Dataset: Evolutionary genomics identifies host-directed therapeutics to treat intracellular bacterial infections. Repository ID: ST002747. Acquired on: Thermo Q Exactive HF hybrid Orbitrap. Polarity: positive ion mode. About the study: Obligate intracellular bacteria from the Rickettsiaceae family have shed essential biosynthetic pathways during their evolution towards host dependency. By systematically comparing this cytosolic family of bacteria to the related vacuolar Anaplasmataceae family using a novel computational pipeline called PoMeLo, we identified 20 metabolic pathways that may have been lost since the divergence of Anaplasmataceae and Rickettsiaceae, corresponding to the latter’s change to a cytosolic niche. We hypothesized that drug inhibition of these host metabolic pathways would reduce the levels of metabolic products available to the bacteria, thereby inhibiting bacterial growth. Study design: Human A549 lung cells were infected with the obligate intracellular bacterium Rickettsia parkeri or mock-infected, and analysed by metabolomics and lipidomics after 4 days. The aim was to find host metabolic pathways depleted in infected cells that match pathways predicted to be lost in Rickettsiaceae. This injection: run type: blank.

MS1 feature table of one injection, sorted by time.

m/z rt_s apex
562.4025 337 1.1e5
672.5263 337 1.1e5
772.3631 337 8.2e4
492.4413 337 1.2e5
808.4346 337 1.1e5
481.2840 337 7.6e4
523.5223 338 1.0e5
868.5479 338 3.0e5
812.5425 338 1.3e5
700.5278 338 8.9e4
479.3928 338 8.7e4
790.5591 338 3.0e5
840.5262 338 2.3e5
925.5032 338 1.2e5
849.7734 338 7.7e4
850.5552 339 3.0e5
301.7891 339 1.4e5
952.5223 339 1.0e5
834.5217 339 7.7e4
867.5449 339 5.6e5
783.0687 339 1.6e5
224.2010 339 1.6e5
918.5423 339 1.1e5
794.6052 339 8.2e4
337.2354 339 9.4e4
329.1571 340 8.7e4
811.4336 340 8.6e4
397.1835 341 2.6e5
633.5652 341 1.0e5
414.2679 341 7.6e4
744.3322 341 2.3e5
590.5151 341 1.3e5
876.5708 341 8.4e4
810.5993 342 2.9e5
732.5908 342 8.4e4
632.5620 342 2.0e5
646.5780 342 2.2e5
742.5390 342 1.0e5
356.2905 342 8.6e4
650.5721 343 4.7e5
562.4835 343 4.3e5
739.3768 343 3.1e5
770.6059 343 2.2e5
603.5097 343 1.4e5
634.5763 343 1.3e5
648.5925 343 1.0e5
517.4617 343 9.8e4
780.4020 343 8.2e4
893.5606 343 2.0e5
567.4389 343 1.7e5
798.4586 343 1.5e5
813.4496 343 1.1e5
769.4237 343 9.9e4
459.3544 344 4.4e5
324.2017 344 2.8e5
998.2895 344 2.2e5
301.7919 344 1.5e5
1039.3152 344 1.1e5
799.3981 344 9.1e4
674.2899 345 3.5e5
569.4544 345 2.2e5
368.2282 345 1.9e5
560.5019 345 1.8e5
690.2639 345 1.7e5
772.3629 345 1.6e5
239.1490 345 1.6e5
564.4985 345 1.5e5
352.2461 345 9.4e4
692.5224 345 8.7e4
1025.2998 345 8.6e4
388.3174 345 8.0e4
670.3378 345 4.8e5
224.1759 345 3.6e5
538.5196 345 2.5e5
547.4725 345 2.4e5
767.4078 345 2.2e5
1325.5917 345 2.1e5
423.2831 345 1.9e5
605.5251 345 1.3e5
808.4343 345 1.3e5
334.1990 345 1.3e5
771.6097 345 1.2e5
322.2853 345 1.1e5
544.4188 345 1.0e5
622.5228 345 3.0e5
837.4679 345 2.8e5
358.3679 345 1.5e5
453.3980 345 8.7e4
816.3682 345 8.5e4
406.3295 345 8.1e4
313.1434 346 3.3e5
473.2649 346 1.7e5
748.5851 346 9.0e4
442.4006 346 9.0e4
601.4233 346 8.8e4
561.5069 346 8.1e4
377.2295 346 1.4e5
294.2064 346 1.1e5
506.4211 346 1.3e5
822.4503 346 1.0e5
489.3939 347 4.0e5
610.1846 347 2.7e5
511.3763 347 1.2e5
880.5367 347 1.1e5
865.5178 347 3.1e5
562.5406 347 1.3e5
768.5907 347 8.0e4
797.4546 347 3.2e5
584.5610 347 2.0e5
493.4085 347 8.7e4
608.5259 348 3.5e5
823.4711 348 3.1e5
632.6339 348 1.2e5
443.3593 348 1.0e5
301.7870 348 8.6e4
879.5332 348 2.5e5
802.4101 348 2.0e5
866.5198 348 1.7e5
301.7962 348 1.3e5
762.5020 349 1.2e5
578.5221 349 9.1e4
726.5417 349 7.7e4
812.6166 349 3.4e5
740.5206 349 2.1e5
762.3427 349 1.2e5
414.2674 349 7.8e4
520.4367 349 8.8e4
669.6223 350 2.0e5
668.6187 351 4.9e5
744.3318 351 1.2e5
769.4235 351 1.1e5
596.5257 351 2.4e5
774.3791 351 1.0e5
666.6014 352 2.1e5
571.4330 352 1.1e5
680.6186 352 1.0e5
790.5338 352 3.8e5
812.5165 352 2.2e5
718.5748 352 2.1e5
566.4786 352 1.4e5
897.4956 352 9.0e4
772.3628 352 1.2e5
808.4346 353 1.1e5
744.5537 353 4.9e5
746.3473 353 2.2e5
767.4076 353 2.0e5
766.5363 353 1.7e5
739.3761 353 9.6e4
788.5168 353 7.9e4
741.3924 354 1.0e5
770.6057 354 3.1e5
288.9219 354 1.1e5
410.4356 355 1.5e5
400.2970 355 2.3e5
296.2197 355 1.6e5
620.5830 355 1.0e5
309.1308 355 1.0e5
239.2248 356 2.0e5
490.4234 356 1.8e5
485.4677 356 1.8e5
619.5045 356 8.9e4
443.3343 356 8.2e4
744.5902 356 5.0e5
578.4781 356 2.9e5
583.4337 356 2.5e5
606.5099 356 2.2e5
332.2905 356 2.2e5
468.4412 356 1.2e5
337.2353 356 1.2e5
258.2792 356 9.9e4
612.6045 356 9.4e4
557.4460 356 9.3e4
533.4563 357 3.5e5
414.3130 357 2.1e5
226.9515 357 1.8e5
308.2070 357 1.4e5
561.4513 357 9.1e4
393.2973 357 7.9e4
327.2013 357 7.8e4
648.5566 357 3.4e5
413.2666 357 2.8e5
492.4051 357 2.0e5
774.5999 357 2.0e5
329.2467 357 1.9e5
394.3530 357 1.6e5
654.6497 357 1.6e5
432.2960 357 1.3e5
658.6085 357 8.1e4
256.2634 357 8.1e4
232.0921 358 2.4e5
437.2578 358 2.2e5
281.2951 358 2.0e5
597.6148 358 1.8e5
563.4667 358 1.5e5
354.3364 358 1.3e5
644.4949 358 1.2e5
575.4895 358 4.1e5
569.5817 358 3.2e5
742.5717 358 1.9e5
243.9416 358 1.4e5
